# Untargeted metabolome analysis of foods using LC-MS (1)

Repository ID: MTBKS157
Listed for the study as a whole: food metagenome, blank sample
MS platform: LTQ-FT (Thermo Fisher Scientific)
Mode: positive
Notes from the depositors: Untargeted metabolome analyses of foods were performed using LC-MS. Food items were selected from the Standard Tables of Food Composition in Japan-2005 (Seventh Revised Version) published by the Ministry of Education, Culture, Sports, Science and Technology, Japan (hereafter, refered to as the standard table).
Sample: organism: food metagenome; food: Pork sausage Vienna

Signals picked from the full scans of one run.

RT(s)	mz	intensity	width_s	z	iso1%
4251	962.242	3.1e4	31	-	-
4251	519.209	3.1e4	21	-	-
4251	612.643	3.0e4	28	-	-
4251	959.670	3.0e4	39	-	-
4251	560.321	2.5e4	28	-	-
4251	481.131	2.5e4	33	-	-
4251	677.019	2.2e4	39	-	-
4251	1127.625	2.1e4	17	-	-
4251	563.831	1.6e4	36	-	-
4251	378.249	9.4e3	87	-	-
4256	582.249	5.6e4	28	-	-
4256	696.319	4.4e4	21	-	-
4256	843.094	4.0e4	28	-	-
4256	964.822	3.9e4	28	-	-
4256	517.714	2.9e4	28	-	-
4256	748.642	2.7e4	32	-	-
4256	747.087	2.7e4	36	-	-
4256	583.417	2.6e4	21	-	-
4256	684.362	2.5e4	29	-	-
4256	518.835	1.7e4	27	-	-
4256	854.518	1.4e4	65	-	-
4256	587.257	1.2e4	21	-	-
4256	615.790	1.1e4	34	-	-
4256	583.481	1.1e4	21	-	-
4271	408.277	1.5e4	200	-	-
4271	392.284	8.8e3	41	-	-
4271	486.298	7.5e3	43	-	-
4271	525.376	7.0e3	40	-	-
4275	337.143	4.4e4	31	1	29
4275	599.246	3.1e4	24	1	35
4275	373.164	1.2e4	28	-	-
4275	385.164	1.0e4	20	-	-
4275	426.285	9.3e3	32	-	-
4275	355.154	8.5e3	35	-	-
4275	394.297	8.4e3	52	-	-
4275	833.517	6.6e3	52	-	-
4279	357.133	2.6e4	24	-	-
4279	364.269	1.8e4	40	-	-
4279	376.284	8.1e3	20	-	-
4283	450.321	4.5e4	24	1	29
4283	504.311	1.5e4	56	-	-
4283	484.206	1.1e4	20	-	-
4288	359.261	1.5e4	325	-	-
4288	847.059	8.3e3	28	-	-
4288	295.226	7.0e3	63	-	-
4292	645.292	2.0e4	21	-	-
4292	320.185	1.2e4	15	-	-
4295	329.149	4.0e4	48	-	-
4295	505.239	1.3e4	24	-	-
4295	458.279	4.5e3	29	-	-
4295	269.211	3.7e3	28	-	-
4298	613.264	2.8e4	32	1	38
4298	392.181	2.0e4	24	-	-
4298	378.245	6.9e3	37	-	-
4298	585.328	5.2e3	33	-	-
4301	613.689	7.3e3	28	-	-
4301	772.544	5.7e3	40	-	-
4304	287.221	6.3e3	36	-	-
4307	643.274	1.5e4	28	1	54
4307	346.258	1.1e4	91	-	-
4307	375.180	1.0e4	29	-	-
4307	944.273	9.6e3	60	-	-
4307	460.301	6.6e3	45	-	-
4311	302.305	5.6e4	29	1	19
4311	465.343	4.4e4	26	1	47
4311	442.291	5.2e3	32	-	-
4315	854.526	1.1e4	83	-	-
4319	271.188	1.8e4	36	-	-
4323	249.206	6.8e4	37	1	15
4323	478.196	5.5e4	25	1	25
4323	266.232	3.7e4	37	-	-
4327	418.222	4.5e4	33	-	-
4327	967.411	2.2e4	52	-	-
4327	217.179	1.1e4	16	-	-
4331	409.162	2.9e4	29	-	-
4331	425.135	2.4e4	29	-	-
4331	645.293	2.4e4	25	-	-
4331	432.238	2.4e4	25	-	-
4331	812.313	2.0e4	16	-	-
4336	586.264	4.7e4	25	-	-
4336	967.426	3.4e4	49	-	-
4336	964.824	3.3e4	36	-	-
4336	962.238	3.2e4	21	-	-
4336	660.318	3.1e4	25	-	-
4336	673.218	2.5e4	25	-	-
4336	516.971	2.5e4	40	-	-
4336	750.202	2.5e4	47	-	-
4336	519.210	2.1e4	40	-	-
4336	582.941	1.4e4	17	-	-
4336	426.289	1.2e4	90	-	-
4340	607.266	6.3e4	17	2	78
4340	547.281	4.3e4	20	-	-
4340	582.249	3.6e4	25	-	-
4340	612.643	2.9e4	40	-	-
4340	1120.610	2.4e4	29	-	-
4340	583.417	2.2e4	17	-	-
4340	562.070	2.1e4	48	-	-
4340	583.651	1.8e4	17	-	-
4340	563.831	1.8e4	34	-	-
4340	605.234	1.7e4	29	-	-
4340	610.561	1.6e4	24	-	-
4344	631.277	5.1e4	24	1	33
4348	599.279	6.0e4	20	1	31
4348	311.221	1.4e4	149	-	-
4352	712.332	2.3e4	15	-	-
4352	343.154	9.0e3	15	-	-
4356	235.169	9.2e3	15	-	-
4359	313.237	1.7e4	26	-	-
4359	343.266	1.4e4	211	-	-
4359	295.227	4.8e3	19	-	-
4363	357.278	8.3e4	23	1	25
4363	375.289	7.0e4	23	1	26
4363	318.133	3.2e4	19	-	-
4363	357.245	1.1e4	99	-	-
4363	346.258	9.7e3	19	-	-
4366	643.275	1.8e4	19	-	-
4378	373.184	1.7e4	18	-	-
4384	327.158	6.6e4	28	-	-
4388	967.408	8.4e4	42	-	-
4388	531.248	8.3e4	18	-	-
4388	1127.633	4.9e4	39	-	-
4388	254.074	2.9e4	30	-	-
4388	297.242	2.0e4	75	-	-
4393	561.193	9.0e4	33	-	-
4393	517.716	7.1e4	33	-	-
4393	614.736	6.9e4	38	-	-
4393	563.833	6.2e4	27	-	-
4393	967.421	5.8e4	41	-	-
4393	560.319	5.7e4	36	-	-
4393	1125.859	4.1e4	39	-	-
4398	335.136	8.5e4	28	-	-
4398	673.216	7.3e4	30	-	-
4398	959.665	6.9e4	42	-	-
4398	1124.108	5.8e4	27	-	-
4398	747.086	5.6e4	35	-	-
4398	601.326	2.4e4	25	-	-
4411	420.191	5.3e4	15	-	-
4421	491.358	1.8e4	22	-	-
4430	847.064	8.3e3	48	-	-
4434	406.342	3.2e4	31	-	-
4434	366.169	1.4e4	17	-	-
4439	271.189	7.9e3	64	-	-
4442	386.326	5.7e4	27	1	27
4442	439.362	1.4e4	18	-	-
4442	583.322	1.1e4	89	-	-
4447	369.132	1.8e4	35	-	-
4447	364.155	1.1e4	22	-	-
4447	772.543	8.1e3	42	-	-
4451	854.515	1.0e4	50	-	-
4451	295.226	9.1e3	67	-	-
4457	398.326	5.7e4	34	1	25
4457	313.237	4.6e4	27	-	-
4457	429.248	1.8e4	18	-	-
4457	304.299	1.7e4	23	-	-
4457	314.174	1.6e4	23	-	-
4457	468.216	1.2e4	22	-	-
4457	487.258	1.2e4	27	-	-
4457	677.017	1.1e4	166	-	-
4457	329.197	1.1e4	30	-	-
4457	1124.112	1.0e4	49	-	-
4457	584.255	1.0e4	36	-	-
4457	841.130	8.9e3	34	-	-
4461	316.190	4.6e4	27	-	-
4461	431.268	3.3e4	22	-	-
4461	476.275	2.4e4	18	-	-
4461	563.828	1.2e4	72	-	-
4461	612.644	1.2e4	35	-	-
4461	944.022	9.6e3	36	-	-
4466	483.067	9.8e3	30	-	-
4466	420.322	7.6e3	20	-	-
4469	500.275	5.4e4	20	1	29
4469	368.185	1.9e4	20	-	-
4473	613.266	1.1e4	28	-	-
4477	422.326	2.6e4	41	-	-
4477	408.276	1.2e4	209	-	-
4477	560.758	7.0e3	63	-	-
4481	324.207	2.3e4	250	-	-
4481	833.520	1.2e4	42	-	-
4481	956.057	5.6e3	37	-	-
4481	327.217	3.9e3	63	-	-
4485	392.208	6.7e3	46	-	-
4489	385.185	3.8e4	32	-	-
4489	426.287	1.0e4	122	-	-
4489	785.293	8.7e3	49	-	-
4489	808.558	7.7e3	36	-	-
4493	472.320	7.0e3	36	-	-
4497	420.191	4.7e4	20	-	-
4497	484.208	1.1e4	20	-	-
4497	371.148	1.1e4	30	-	-
4497	287.222	4.0e3	32	-	-
4501	269.128	3.7e4	26	-	-
4501	750.203	1.4e4	68	-	-
4501	243.195	6.2e3	21	-	-
4501	332.280	3.6e3	42	-	-
4505	468.368	6.7e4	34	1	32
4505	321.112	3.5e4	34	-	-
4505	613.266	2.3e4	22	-	-
4505	342.206	2.1e4	26	-	-
4505	357.245	1.1e4	26	-	-
4510	354.167	1.9e4	34	-	-
4510	378.249	4.8e3	52	-	-
4515	785.303	1.4e4	29	-	-
4515	747.087	1.4e4	37	-	-
4515	798.562	7.8e3	76	-	-
4515	387.217	5.9e3	45	-	-
4515	281.248	5.3e3	26	-	-
4519	391.284	4.6e4	34	1	29
4519	183.086	1.7e4	247	-	-
4519	257.193	1.0e4	49	-	-
4519	584.259	9.9e3	90	-	-
4530	504.311	1.0e4	159	-	-
4530	442.290	9.4e3	170	-	-
4535	599.247	2.4e4	22	-	-
4535	967.421	1.3e4	74	-	-
4535	673.217	1.2e4	83	-	-
4535	854.520	9.1e3	60	-	-
4535	376.286	8.8e3	119	-	-
4539	476.276	4.4e4	22	-	-
4539	944.519	1.3e4	103	-	-
4539	472.319	7.9e3	114	-	-
4542	311.221	1.7e4	282	-	-
4542	340.284	1.0e4	17	-	-
4545	592.228	2.7e4	35	1	31
4545	944.276	1.2e4	96	-	-
4545	412.341	9.5e3	33	-	-
4545	369.224	4.9e3	22	-	-
4549	502.292	5.7e4	21	1	25
4549	1120.591	1.1e4	33	-	-
4549	748.633	1.1e4	25	-	-
4549	944.016	9.3e3	36	-	-
4552	355.229	1.2e4	219	-	-
4552	269.211	5.5e3	75	-	-
4555	387.201	3.5e4	21	1	24
4555	520.716	7.5e3	45	-	-
4555	808.562	6.6e3	33	-	-
4557	359.260	2.3e4	261	-	-
4557	452.276	1.6e4	18	-	-
4557	843.091	1.5e4	69	-	-
4557	562.067	7.8e3	18	-	-
4560	560.319	1.1e4	72	-	-
4560	944.766	6.1e3	71	-	-
4563	560.757	7.0e3	15	-	-
4563	520.466	6.7e3	47	-	-
4563	583.331	6.6e3	32	-	-
4563	790.555	5.6e3	57	-	-
4567	747.082	1.1e4	45	-	-
4570	327.158	9.8e3	18	-	-
4570	426.284	8.1e3	19	-	-
4573	476.276	2.6e4	22	1	23
4573	664.343	2.1e4	28	-	-
4573	640.341	1.6e4	37	-	-
4573	531.259	1.2e4	19	-	-
4577	315.252	1.3e4	22	-	-
4577	418.197	1.2e4	22	-	-
4577	281.247	5.0e3	52	-	-
4577	328.275	4.6e3	32	-	-
4581	364.269	1.8e4	178	-	-
4585	460.301	1.1e4	86	-	-
4585	561.196	1.1e4	16	-	-
4585	376.290	9.8e3	62	-	-
4585	744.455	8.7e3	16	-	-
4585	944.005	8.3e3	42	-	-
4585	413.232	6.7e3	31	-	-
4585	332.278	3.6e3	29	-	-
4589	478.292	2.2e4	25	-	-
4589	266.233	4.7e3	16	-	-
4594	500.239	1.9e4	24	-	-
4594	480.211	1.3e4	21	-	-
4594	610.567	5.4e3	26	-	-
4594	834.499	4.8e3	35	-	-
4597	269.128	3.9e4	24	1	20
4597	406.223	8.4e3	20	-	-
4600	249.206	1.3e4	219	-	-
4600	481.132	7.3e3	35	-	-
4600	345.282	7.3e3	54	-	-
4602	198.185	1.2e4	218	-	-
4602	387.181	1.1e4	24	-	-
4602	615.784	6.3e3	31	-	-
4605	831.354	8.1e4	20	1	52
4605	422.216	5.0e4	24	1	21
4605	427.172	4.3e4	20	1	27
4605	826.396	2.6e4	18	-	-
4605	436.232	2.1e4	20	-	-
4605	407.216	1.5e4	20	-	-
4605	854.521	7.5e3	20	-	-
4609	398.325	1.8e4	24	-	-
4609	245.211	1.6e4	20	-	-
4609	373.240	1.6e4	234	-	-
4609	876.528	1.5e4	22	1	63
4609	346.258	1.5e4	219	-	-
4609	675.751	8.0e3	28	-	-
4609	401.158	6.9e3	24	-	-
4613	514.216	1.4e4	20	-	-
4613	542.322	1.4e4	24	-	-
4613	846.054	6.9e3	40	-	-
4613	422.256	6.3e3	60	-	-
4618	832.502	3.0e4	22	1	71
4618	645.290	1.6e4	17	-	-
4618	394.299	7.5e3	107	-	-
4622	371.148	9.1e4	26	1	21
4622	484.207	4.3e4	26	-	-
4622	392.284	5.6e3	49	-	-
4622	342.249	4.2e3	21	-	-
4626	563.831	1.2e4	37	-	-
4626	1124.119	1.1e4	29	-	-
4626	365.273	4.5e3	65	-	-
4630	788.478	3.6e4	22	1	40
4630	480.213	2.1e4	17	-	-
4635	582.247	4.6e4	18	-	-
4635	591.250	2.1e4	22	2	89
4635	227.199	6.2e3	31	-	-
4639	696.311	6.8e4	26	-	-
4639	621.209	2.4e4	18	-	-
4644	744.447	3.3e4	17	-	-
4644	452.277	3.3e4	29	-	-
4648	327.271	2.1e4	332	-	-
4648	560.757	2.0e4	12	-	-
4651	298.347	2.5e4	20	-	-
4651	519.210	2.1e4	33	-	-
4659	319.201	6.6e4	30	-	-
4659	561.193	5.1e4	41	-	-
4659	614.738	4.5e4	41	-	-
4659	285.188	4.0e4	19	-	-
4659	946.409	2.9e4	23	-	-
4659	1127.611	2.8e4	47	-	-
4659	575.414	2.0e4	26	-	-
4663	517.715	4.8e4	53	-	-
4663	333.216	4.5e4	30	-	-
4663	959.671	4.4e4	46	-	-
4663	673.215	4.3e4	30	-	-
4663	748.637	4.1e4	22	-	-
4663	1120.600	4.0e4	22	-	-
4663	560.319	3.0e4	48	-	-
4663	1125.863	2.8e4	51	-	-
4667	611.248	4.8e4	23	-	-
4667	389.243	3.7e4	29	-	-
4667	677.020	2.9e4	39	-	-
4667	675.746	2.4e4	24	-	-
4667	288.204	1.6e4	23	-	-
4671	967.424	3.6e4	24	-	-
4681	662.330	4.0e4	20	-	-
4685	480.212	4.8e4	19	-	-
4685	713.331	3.2e4	15	-	-
4685	727.370	2.9e4	15	-	-
4685	833.304	1.9e4	16	-	-
4685	193.086	1.8e4	15	-	-
4685	479.204	1.6e4	18	-	-
4687	357.169	8.4e4	19	1	22
4687	488.238	7.7e4	21	1	26
4687	787.308	4.7e4	13	-	-
4687	406.221	3.5e4	15	-	-
4687	413.135	3.0e4	18	-	-
4687	297.242	2.7e4	51	-	-
4687	410.266	2.6e4	25	-	-
4687	373.163	2.6e4	15	-	-
4687	245.211	2.4e4	18	-	-
4691	450.358	3.3e4	22	-	-
4691	227.200	2.5e4	25	-	-
4691	580.344	2.3e4	14	1	40
4691	376.286	1.0e4	15	-	-
4691	268.227	9.5e3	12	-	-
4693	343.266	3.2e4	280	-	-
4693	408.275	1.2e4	18	-	-
4693	355.229	1.0e4	25	-	-
4696	341.250	2.3e4	290	-	-
4696	364.269	1.5e4	22	-	-
4696	346.258	1.1e4	15	-	-
4699	272.128	9.6e3	19	-	-
4703	424.341	1.6e4	13	-	-
4740	286.189	7.2e4	15	-	-
4740	286.092	6.6e4	15	-	-
4753	607.274	6.7e4	21	-	-
4753	283.202	2.8e4	21	-	-
4766	308.125	4.1e4	22	-	-
4766	602.323	3.3e4	31	-	-
4770	518.325	5.1e4	38	-	-
4770	890.408	4.2e4	26	-	-
4770	343.266	3.7e4	58	-	-
4775	891.398	3.5e4	22	-	-
4784	708.338	8.2e4	26	1	49
4784	902.396	7.7e4	21	-	-
4788	603.270	2.3e4	30	-	-
4788	361.151	1.7e4	21	-	-
4792	542.323	3.9e4	30	-	-
4792	520.338	3.4e4	38	-	-
4796	288.158	5.2e4	31	-	-
4796	426.289	6.5e3	31	-	-
4800	359.261	2.5e4	255	-	-
4805	468.308	4.9e4	35	1	23
4805	599.247	4.2e4	24	1	34
4805	611.247	1.9e4	27	-	-
4809	355.117	3.9e4	23	-	-
4809	332.331	3.1e4	26	-	-
4809	472.398	1.6e4	26	-	-
4816	967.401	1.6e4	31	-	-
4816	479.853	1.1e4	25	-	-
4816	502.175	9.6e3	18	-	-
4819	360.217	2.2e4	18	-	-
4819	524.273	2.0e4	25	-	-
4819	959.678	1.9e4	85	-	-
